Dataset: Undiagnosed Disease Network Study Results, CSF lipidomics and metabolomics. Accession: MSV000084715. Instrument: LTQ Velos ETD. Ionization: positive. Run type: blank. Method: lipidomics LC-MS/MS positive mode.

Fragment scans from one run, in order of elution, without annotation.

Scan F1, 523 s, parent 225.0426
High at m/z 209.029.
Mid at m/z 207.032; 211.008.
Low at m/z 166.958.

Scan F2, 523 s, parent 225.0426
High at m/z 208.991.
Mid at m/z 207.114; 207.968; 210.938.

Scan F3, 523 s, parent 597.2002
High at m/z 375.076; 449.093; 580.400.
Mid at m/z 143.170; 281.263; 338.035; 371.134; 372.086; 373.211; 376.054; 411.228; 443.272; 450.154; 479.969; 481.902; 489.075; 499.279; 512.893; 520.605; 521.378; 529.109; 535.180; 537.642; 553.142; 560.536; 561.531; 564.058; 578.122; 579.441; 581.130; 587.685.
Low at m/z 356.151; 357.867; 478.185; 509.246; 538.432.

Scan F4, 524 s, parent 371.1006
High at m/z 266.999; 285.009; 355.070.
Mid at m/z 149.045; 281.051; 299.062.
Low at m/z 268.977; 339.038.

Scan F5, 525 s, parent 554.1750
High at m/z 371.039; 537.215.
Mid at m/z 519.214; 536.523.

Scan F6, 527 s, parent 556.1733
High at m/z 371.127; 372.131; 373.229; 520.881; 539.367.
Mid at m/z 472.913; 495.850; 519.428; 521.539; 536.128; 537.480; 538.425.
Low at m/z 489.024; 530.332.

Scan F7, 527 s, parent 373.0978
High at m/z 266.998; 268.996; 285.009; 287.007; 357.067.
Mid at m/z 268.000; 283.048; 286.010; 301.058.
Low at m/z 149.045; 190.995; 270.976; 281.050; 341.036.

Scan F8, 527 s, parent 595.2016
High at m/z 255.172; 308.993; 339.226; 373.133; 385.037; 421.449; 447.015; 447.950; 476.792; 507.360; 511.056; 513.347; 519.103; 532.011; 535.256; 537.123; 577.308; 578.062; 579.222; 580.146.
Mid at m/z 158.935; 227.090; 337.017; 365.052; 374.252; 415.116; 445.928; 452.384; 493.846; 503.103; 510.017; 516.354; 531.006; 538.191; 552.098; 562.286.

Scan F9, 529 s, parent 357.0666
High at m/z 266.935; 267.993; 268.939; 287.018; 357.071.
Mid at m/z 269.975; 270.955; 285.964; 341.066.
Low at m/z 285.039; 342.048.

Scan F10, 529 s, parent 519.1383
High at m/z 147.065; 149.045; 281.051; 299.062; 415.036.
Mid at m/z 221.084; 326.966; 341.018; 344.977; 359.030.
Low at m/z 107.843; 152.941; 223.065; 225.045; 263.743; 309.810; 323.789; 405.270; 476.976; 493.699; 497.922.

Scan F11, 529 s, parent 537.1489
High at m/z 478.711; 504.168; 519.282; 520.168; 528.118.
Mid at m/z 281.053; 282.057; 421.230; 451.811; 477.169; 501.222; 520.906; 526.632.
Low at m/z 189.245; 332.866; 365.299; 371.112; 380.351; 417.001; 452.774; 459.232; 492.725; 496.431; 503.151; 509.731.

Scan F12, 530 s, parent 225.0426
High at m/z 209.029.
Mid at m/z 166.957; 207.032; 211.008.
Low at m/z 107.949; 144.919; 147.869; 221.141.

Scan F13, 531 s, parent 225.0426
High at m/z 208.980.
Mid at m/z 165.206; 207.072; 211.021.

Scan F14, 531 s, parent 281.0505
High at m/z 205.027; 206.090; 207.115; 245.092; 263.175; 264.313.
Mid at m/z 99.105; 135.133; 137.043; 149.963; 151.073; 179.206; 185.196; 211.164; 219.104; 235.053; 237.202; 238.915; 241.020; 243.119; 262.030; 266.889.
Low at m/z 97.062; 105.024; 149.090; 153.187; 157.142; 180.233; 210.262; 222.772; 246.066; 249.242.

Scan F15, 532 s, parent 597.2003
High at m/z 370.717; 372.302; 374.904; 376.126; 383.016; 449.259; 511.933; 513.053; 537.263; 538.477; 539.241; 553.207; 579.388; 580.582.
Mid at m/z 137.076; 315.715; 443.301; 458.259; 462.060; 469.109; 478.049; 493.737; 495.147; 510.286; 515.231; 516.037; 523.502; 529.765; 533.929; 535.331; 536.530; 549.896; 551.076; 561.316; 578.577; 588.767.

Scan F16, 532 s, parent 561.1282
High at m/z 477.117; 500.934; 502.041; 503.269; 504.239; 542.565; 543.484.

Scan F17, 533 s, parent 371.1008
High at m/z 266.999; 285.009; 355.070.
Mid at m/z 149.045; 281.051; 299.061.
Low at m/z 268.979; 339.037.

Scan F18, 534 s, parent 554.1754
High at m/z 371.201; 518.167; 519.144; 537.452.
Mid at m/z 468.865; 494.110; 495.144; 496.038; 510.265; 515.800; 532.666; 536.461.
Low at m/z 255.081; 367.148; 368.372; 435.740; 473.346; 478.275; 491.112; 493.171; 501.500.

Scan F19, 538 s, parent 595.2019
High at m/z 509.952; 511.079; 534.908; 536.105; 537.005; 537.855; 551.147; 556.850; 559.146; 560.182; 576.622; 577.332; 578.173; 587.018.
Mid at m/z 310.318; 381.184; 407.283; 439.289; 449.285; 457.291; 461.229; 465.278; 467.024; 490.920; 494.870; 497.347; 502.977; 513.147; 519.239; 526.512; 532.818; 549.455; 552.133; 558.041; 565.185; 585.980.

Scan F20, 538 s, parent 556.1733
High at m/z 120.841; 133.086; 148.853; 174.851; 177.110; 206.220; 217.190; 223.959; 310.372; 366.297; 368.700; 413.773; 465.786; 480.125.

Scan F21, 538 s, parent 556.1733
High at m/z 538.660; 539.447.
Mid at m/z 371.234; 471.011; 471.930; 496.076; 498.999.
Low at m/z 283.255; 372.112; 492.960; 497.090; 497.942; 511.713; 521.451; 526.962; 537.706; 548.097.

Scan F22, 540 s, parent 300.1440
High at m/z 283.291; 300.140.
Mid at m/z 240.139; 241.086; 242.019.
Low at m/z 108.006; 113.913; 128.958; 148.995; 173.120; 198.846; 214.071; 215.138; 226.137; 231.153; 245.215; 257.249; 258.125; 259.135; 263.907; 267.023; 268.077.

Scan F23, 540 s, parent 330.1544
High at m/z 330.155.
Mid at m/z 145.104; 186.058.
Low at m/z 258.098; 268.264.

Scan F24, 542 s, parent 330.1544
High at m/z 145.132; 186.138; 207.147; 258.051; 268.162; 269.190; 270.256; 272.067; 311.282; 312.246; 313.171.
Mid at m/z 130.119; 172.143; 174.946; 185.107; 217.069; 232.218; 244.799; 255.232; 256.251; 271.094; 273.262; 277.184; 286.914; 288.049; 288.935; 294.227; 295.135; 298.857.
Low at m/z 128.961; 158.153; 179.985; 182.170; 248.854; 289.844; 301.090.

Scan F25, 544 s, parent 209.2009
High at m/z 148.985; 166.945; 182.227; 191.036.
Mid at m/z 139.048.
Low at m/z 163.183; 192.095.

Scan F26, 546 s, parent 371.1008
High at m/z 106.086; 266.999; 285.009; 355.070.
Mid at m/z 133.085; 149.045; 268.264; 281.051; 309.279.
Low at m/z 268.977; 299.062; 339.039.

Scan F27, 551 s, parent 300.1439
High at m/z 241.056; 242.013; 282.317; 283.206.
Mid at m/z 97.029; 147.083; 167.961; 199.990; 204.996; 214.880; 237.073; 239.945; 245.088; 254.286; 255.159; 256.033; 257.134; 265.197; 272.321.
Low at m/z 108.071; 264.100.

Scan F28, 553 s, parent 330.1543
High at m/z 330.155.
Mid at m/z 145.104; 186.058.
Low at m/z 258.097; 268.264.

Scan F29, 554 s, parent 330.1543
High at m/z 186.149; 207.239; 258.187; 269.318; 270.183; 272.308; 312.370.
Mid at m/z 145.109; 187.123; 198.057; 211.035; 213.164; 238.303; 244.966; 252.901; 254.092; 255.075; 256.117; 271.192; 274.200; 284.151; 289.061; 295.136; 313.225.
Low at m/z 98.039; 107.999; 129.085; 130.124; 176.155; 178.125; 229.958; 234.821; 273.251; 283.188; 293.949; 299.900.

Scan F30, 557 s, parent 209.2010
High at m/z 149.012; 166.991; 182.236; 191.015.
Low at m/z 100.128; 153.194; 180.971.
